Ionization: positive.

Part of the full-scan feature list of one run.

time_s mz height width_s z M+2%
705 508.285 1.2e1 4 - -
705 138.977 6.1e0 4 - -
705 524.279 6.1e0 4 - -
706 279.239 4.9e1 12 - -
706 158.003 1.2e1 5 - -
707 159.974 7.1e0 4 - -
708 498.420 1.3e1 5 - -
708 542.428 1.3e1 3 - -
709 169.982 1.2e1 4 - -
710 496.344 4.9e1 7 - -
710 337.278 4.7e1 9 - -
710 597.310 2.6e1 9 - -
710 165.992 1.6e1 6 - -
710 616.479 1.2e1 9 - -
710 114.016 6.1e0 6 - -
710 103.958 5.1e0 6 - -
711 241.888 2.0e1 7 - -
712 153.976 6.5e0 5 - -
712 508.334 5.1e0 4 - -
713 130.968 2.0e1 9 - -
713 433.242 4.5e1 4 - -
713 572.453 2.5e1 3 - -
713 529.425 1.7e1 8 - -
713 261.223 1.5e1 3 - -
713 280.234 1.3e1 4 - -
714 489.345 4.8e1 4 - -
714 110.021 3.5e1 52 - -
714 455.216 6.1e0 4 - -
714 144.978 6.1e0 5 - -
714 529.241 5.1e0 4 - -
714 498.412 2.8e1 6 - -
714 411.363 2.3e1 4 - -
714 128.955 2.3e1 5 - -
714 322.301 2.0e1 2 - -
715 459.342 2.3e1 6 - -
715 163.998 8.0e0 4 - -
715 100.017 6.1e0 2 - -
715 415.315 3.1e1 4 - -
715 184.989 3.0e1 4 - -
715 113.020 2.3e1 13 - -
